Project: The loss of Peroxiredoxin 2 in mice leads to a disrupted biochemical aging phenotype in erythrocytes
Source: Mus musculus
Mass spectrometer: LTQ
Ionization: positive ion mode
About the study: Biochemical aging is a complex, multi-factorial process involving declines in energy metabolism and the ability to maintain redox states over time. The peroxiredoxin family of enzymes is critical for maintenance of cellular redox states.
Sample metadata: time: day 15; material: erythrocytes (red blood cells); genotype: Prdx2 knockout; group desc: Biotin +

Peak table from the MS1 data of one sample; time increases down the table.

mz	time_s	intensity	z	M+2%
765.8	38	2.6e4	-	-
639.6	38	2.5e4	-	-
832.4	38	2.4e4	-	-
638.4	38	2.3e4	-	-
746.5	38	2.3e4	-	-
934.4	38	2.2e4	-	-
674.6	38	2.2e4	1	-
606.3	38	1.9e4	-	-
433.2	38	1.9e4	-	-
920.4	38	1.8e4	-	-
597.5	38	1.8e4	-	-
969.9	38	1.7e4	-	-
641.2	38	1.6e4	-	-
702.5	38	1.6e4	1	-
723.6	38	1.6e4	1	-
566.7	38	1.5e4	-	-
859.7	38	1.5e4	1	-
514.0	38	1.5e4	-	-
858.7	38	1.5e4	-	-
877.0	38	1.5e4	-	-
380.8	38	1.5e4	-	-
521.4	38	1.3e4	-	-
791.4	38	1.3e4	1	-
538.2	38	1.2e4	-	-
655.4	38	1.2e4	-	-
725.7	38	1.1e4	-	-
539.7	38	1.1e4	-	-
418.4	38	1.1e4	-	-
588.4	38	9.5e3	-	-
602.0	38	9.2e3	-	-
458.7	38	8.8e3	-	-
607.6	38	8.7e3	-	-
335.2	38	8.4e3	-	-
966.3	38	7.8e3	-	-
743.6	38	7.7e3	-	-
482.8	38	7.5e3	-	-
719.7	38	7.3e3	-	-
762.3	38	7.1e3	-	-
211.2	39	6.8e4	-	-
236.1	39	5.2e4	1	-
213.2	39	3.0e4	-	-
552.7	39	2.2e4	1	-
605.7	39	2.0e4	-	-
296.9	39	1.9e4	-	-
584.7	39	1.8e4	-	-
622.5	39	1.7e4	1	-
652.6	39	1.7e4	-	-
556.6	39	1.6e4	1	-
229.1	39	1.6e4	-	-
583.8	39	1.6e4	-	-
570.9	39	1.5e4	-	-
620.5	39	1.5e4	-	-
536.7	39	1.3e4	-	-
610.7	39	1.3e4	-	-
602.6	39	1.3e4	-	-
606.7	39	1.3e4	-	-
654.2	39	1.2e4	-	-
376.6	39	1.1e4	-	-
589.7	39	1.1e4	-	-
590.8	39	1.0e4	-	-
857.5	39	9.9e3	-	-
569.8	39	9.5e3	-	-
844.8	39	9.4e3	-	-
544.8	39	9.0e3	-	-
788.5	39	9.0e3	-	-
592.7	39	8.3e3	-	-
503.0	39	8.2e3	-	-
520.5	39	7.7e3	-	-
608.5	39	7.4e3	-	-
350.8	39	7.2e3	-	-
619.5	39	7.1e3	-	-
246.2	39	6.9e4	1	-
279.0	39	5.1e4	-	-
198.1	39	4.3e4	-	-
399.0	39	3.8e4	-	-
128.1	39	3.8e4	-	-
161.1	39	3.5e4	-	-
156.1	39	3.3e4	-	-
238.1	39	2.9e4	-	-
136.1	39	2.2e4	-	-
500.6	39	2.1e4	-	-
432.8	39	2.0e4	-	-
332.8	39	1.9e4	-	-
400.8	39	1.9e4	-	-
301.0	39	1.8e4	-	-
273.0	39	1.6e4	-	-
265.0	39	1.6e4	-	-
235.0	39	1.5e4	-	-
233.1	39	1.5e4	-	-
263.0	39	1.4e4	-	-
317.0	39	1.3e4	-	-
501.6	39	1.3e4	-	-
414.7	39	1.2e4	-	-
331.0	39	1.1e4	-	-
281.0	39	9.8e3	-	-
611.7	39	9.8e3	-	-
302.1	39	9.7e3	-	-
240.2	39	9.3e3	-	-
313.9	39	8.3e3	-	-
670.8	39	7.9e3	-	-
550.8	39	7.5e3	-	-
524.8	39	7.3e3	-	-
164.1	40	4.2e4	-	-
256.9	40	2.7e4	-	-
115.2	40	1.8e4	-	-
240.9	40	1.3e4	-	-
392.0	40	1.3e4	-	-
231.1	40	1.1e4	-	-
271.2	40	1.1e4	-	-
142.3	40	1.1e4	-	-
445.9	40	1.0e4	-	-
272.0	40	9.3e3	-	-
527.7	40	7.5e3	-	-
490.7	40	7.4e3	-	-
534.6	40	7.4e3	-	-
216.1	40	6.9e4	-	-
116.2	40	6.5e4	-	-
126.1	40	4.1e4	-	-
307.9	40	3.4e4	-	-
130.3	40	2.8e4	-	-
309.1	40	2.7e4	-	-
370.9	40	1.6e4	-	-
224.1	40	1.6e4	-	-
362.0	40	1.2e4	-	-
320.9	40	1.1e4	-	-
292.1	40	1.0e4	-	-
347.2	40	8.3e3	-	-
454.8	40	7.3e3	-	-
277.0	40	6.9e4	1	-
396.0	40	5.4e4	-	-
120.1	40	3.8e4	-	-
228.1	40	3.8e4	-	-
197.1	40	3.5e4	-	-
225.1	40	3.5e4	-	-
412.7	40	3.4e4	-	-
312.9	40	2.6e4	-	-
276.1	40	1.9e4	-	-
302.8	40	1.8e4	-	-
382.7	40	1.7e4	-	-
307.0	40	1.6e4	-	-
212.2	40	1.2e4	-	-
283.2	40	9.4e3	-	-
481.6	40	9.2e3	-	-
284.3	41	4.5e4	-	-
162.1	41	4.0e4	-	-
267.1	41	2.2e4	-	-
101.2	41	1.6e4	-	-
234.0	41	1.4e4	-	-
187.2	41	6.7e4	-	-
219.2	41	4.1e4	-	-
471.5	41	2.8e4	-	-
373.1	41	2.3e4	-	-
221.0	41	2.2e4	-	-
354.8	41	2.2e4	-	-
201.2	42	6.4e4	-	-
338.1	42	6.3e4	-	-
193.2	42	1.8e4	-	-
218.2	42	1.4e4	-	-
121.2	42	4.8e4	-	-
248.1	42	4.5e4	1	15
114.2	42	2.8e4	-	-
251.1	42	1.8e4	-	-
252.2	42	8.9e3	-	-
300.0	42	7.9e3	-	-
159.1	43	3.8e4	-	-
346.0	43	2.5e4	-	-
230.1	43	1.3e4	-	-
113.1	43	1.3e4	-	-
146.2	43	5.0e4	-	-
278.4	43	1.1e4	-	-
324.3	44	2.8e4	-	-
138.1	44	5.5e4	-	-
394.4	44	3.1e4	-	-
454.9	45	4.1e4	1	-
323.1	45	2.4e4	-	-
374.2	45	6.9e4	-	-
379.2	45	2.1e4	1	12
454.0	45	1.3e4	-	-
163.1	45	2.0e4	-	-
310.0	46	1.8e4	1	-
244.1	46	8.7e3	-	-
370.3	46	1.8e4	-	-
277.0	46	1.4e4	-	-
255.1	46	1.4e4	-	-
293.1	46	9.8e3	-	-
272.1	47	2.4e4	-	-
190.1	47	1.7e4	-	-
245.1	47	9.5e3	-	-
247.1	47	7.8e3	-	-
369.3	47	4.1e4	-	-
144.1	48	3.2e4	-	-
684.1	48	8.1e3	-	-
268.2	48	7.8e3	-	-
274.2	48	8.6e3	-	-
246.1	49	3.3e4	-	-
175.1	50	2.8e4	-	-
430.9	50	1.0e4	1	-
346.0	50	8.3e3	-	-
269.0	50	3.6e4	1	-
668.9	50	7.3e3	-	-
308.9	51	2.2e4	-	-
292.0	51	1.7e4	-	-
300.1	51	8.5e3	-	-
314.1	51	1.0e4	-	-
336.1	53	4.6e4	-	-
278.2	53	2.0e4	-	-
259.1	53	8.5e3	-	-
578.0	53	7.5e3	1	-
306.1	54	5.0e4	1	-
248.1	55	1.3e4	-	-
276.1	56	5.1e4	1	-
249.1	56	3.0e4	1	-
141.1	56	1.8e4	-	-
174.1	58	1.3e4	-	-
216.2	58	7.4e3	-	-
146.1	58	1.6e4	-	-
329.9	58	1.1e4	-	-
162.1	59	1.5e4	-	-
218.1	60	1.9e4	-	-
224.0	60	1.5e4	-	-
411.2	60	1.1e4	-	-
274.1	60	1.0e4	-	-
240.1	60	8.7e3	-	-
484.3	60	3.9e4	1	8
133.1	60	3.1e4	-	-
256.1	60	2.2e4	-	-
526.9	61	3.1e4	1	-
130.1	62	3.3e4	-	-
428.0	62	4.8e4	1	-
186.0	62	4.1e4	-	-
180.1	62	2.0e4	-	-
409.2	63	2.2e4	1	-
535.3	65	1.2e4	-	-
272.1	65	1.0e4	-	-
230.0	65	4.0e4	-	-
192.1	65	2.4e4	-	-
596.5	65	1.4e4	-	-
319.9	65	1.2e4	-	-
372.1	65	8.5e3	-	-
563.7	66	2.5e4	-	-
158.3	66	2.2e4	-	-
275.9	66	1.1e4	-	-
234.0	66	3.3e4	-	-
208.1	66	1.4e4	-	-
385.9	66	1.4e4	1	-
448.0	66	1.0e4	-	-
774.9	66	8.2e3	-	-
445.0	66	7.8e3	-	-
247.1	66	2.7e4	-	-
370.0	66	1.5e4	-	-
212.1	66	1.5e4	-	-
222.0	67	2.6e4	-	-
280.0	67	1.8e4	-	-
221.1	67	1.8e4	-	-
381.8	67	1.3e4	-	-
253.2	67	8.9e3	-	-
235.9	67	8.7e3	-	-
321.8	67	2.8e4	-	-
252.1	67	1.3e4	-	-
302.9	68	3.1e4	-	-
175.1	68	2.9e4	-	-
191.1	68	1.7e4	-	-
286.2	68	1.4e4	-	-
301.0	68	1.2e4	-	-
297.1	68	8.5e3	-	-
607.6	68	8.0e3	-	-
213.0	68	3.1e4	-	-
547.6	68	2.0e4	-	-
579.6	68	1.9e4	1	-
302.1	68	1.6e4	-	-
320.8	68	1.1e4	-	-
606.1	68	8.1e3	-	-
290.1	69	1.5e4	-	-
286.9	69	7.4e3	-	-
515.8	69	2.0e4	-	-
229.1	69	1.2e4	-	-
142.2	69	7.2e3	-	-
670.9	70	6.4e4	1	-
114.2	70	4.4e4	-	-
251.1	70	3.2e4	-	-
292.2	70	2.4e4	1	-
312.1	70	1.7e4	-	-
330.0	70	1.7e4	-	-
734.9	70	9.2e3	-	-
701.4	70	7.3e3	-	-
443.7	70	2.1e4	1	-
289.1	70	1.5e4	-	-
655.9	70	1.2e4	1	-
225.1	70	8.4e3	-	-
371.0	71	9.5e3	-	-
113.2	71	9.5e3	-	-
412.1	71	8.8e3	-	-
106.3	71	8.8e3	-	-
237.1	71	7.0e3	-	-
223.9	72	2.5e4	-	-
178.1	72	2.2e4	-	-
216.1	72	1.1e4	-	-
215.1	72	1.3e4	-	-
237.9	72	1.2e4	-	-
121.1	73	2.5e4	-	-
744.0	73	2.2e4	1	8
365.1	73	1.3e4	-	-
181.1	73	6.8e4	-	-
209.9	73	3.9e4	-	-
174.1	73	1.4e4	-	-
111.1	73	1.2e4	-	-
529.5	74	7.6e3	-	-
685.9	74	1.4e4	1	-
381.8	74	1.2e4	-	-
675.2	74	1.1e4	-	-
683.1	74	1.0e4	1	-
762.6	74	7.9e3	-	-
349.0	75	2.6e4	1	-
383.1	75	3.4e4	-	-
248.1	75	7.0e3	-	-
247.1	75	2.1e4	-	-
159.1	75	1.7e4	-	-
209.2	75	1.7e4	-	-
354.1	75	1.3e4	-	-
211.0	75	1.1e4	-	-
239.1	75	7.7e3	-	-
246.1	76	1.2e4	-	-
352.1	76	9.2e3	-	-
344.1	76	3.4e4	1	14
121.1	76	3.2e4	-	-
205.1	77	4.0e4	-	-
394.4	77	1.7e4	-	-
329.9	77	1.3e4	-	-
366.1	77	1.0e4	-	-
234.0	77	3.2e4	-	-
204.1	77	2.0e4	-	-
103.2	77	1.8e4	-	-
411.3	77	7.5e3	-	-
276.1	78	9.7e3	-	-
145.1	78	3.5e4	-	-
235.0	78	2.4e4	1	24
278.3	78	1.3e4	-	-
470.1	78	2.2e4	1	10
556.1	78	1.8e4	1	-
237.9	78	1.1e4	-	-
314.1	78	8.5e3	-	-
312.1	78	8.1e3	-	-
130.1	79	5.7e4	-	-
147.1	79	5.4e4	-	-
146.1	79	1.5e4	-	-
274.1	79	2.1e4	-	-
190.1	79	1.5e4	-	-
424.1	79	1.4e4	-	-
230.1	79	1.0e4	-	-
162.0	80	1.4e4	-	-
410.2	80	1.2e4	-	-
385.1	80	1.2e4	-	-
198.0	80	5.8e4	-	-
292.0	80	3.9e4	1	-
179.1	80	1.6e4	-	-
262.1	80	1.4e4	-	-
214.1	80	1.2e4	-	-
797.4	80	3.2e4	-	-
400.3	80	3.2e4	-	-
336.8	80	2.5e4	-	-
306.0	80	2.0e4	-	-
401.5	80	1.4e4	1	-
408.4	80	1.4e4	-	-
332.7	80	1.1e4	-	-
426.0	80	8.2e3	-	-
403.4	80	7.0e3	-	-
355.1	81	2.9e4	-	-
333.6	81	2.5e4	-	-
640.2	81	2.4e4	1	-
391.0	81	1.7e4	-	-
409.1	81	1.6e4	-	-
326.1	81	1.4e4	1	-
667.0	81	1.2e4	-	-
580.5	81	1.1e4	-	-
339.2	81	8.6e3	-	-
337.3	81	8.3e3	-	-
359.6	81	3.5e4	-	-
414.6	81	2.0e4	-	-
336.3	81	1.7e4	-	-
367.1	81	1.2e4	-	-
707.2	81	1.2e4	-	-
666.0	81	1.1e4	-	-
340.1	81	1.0e4	-	-
420.2	81	9.2e3	-	-
386.4	81	7.6e3	-	-
383.6	81	7.2e3	-	-
347.3	82	1.7e4	-	-
145.1	82	1.8e4	-	-
428.1	83	9.1e3	-	-
158.2	83	1.1e4	-	-
388.1	84	5.1e4	1	-
262.1	84	2.4e4	-	-
197.0	84	2.1e4	-	-
172.1	84	1.8e4	-	-
775.2	84	1.5e4	-	-
208.0	84	1.4e4	-	-
329.3	84	1.3e4	-	-
238.1	84	1.8e4	-	-
119.1	84	1.6e4	-	-
221.1	84	7.8e3	-	-
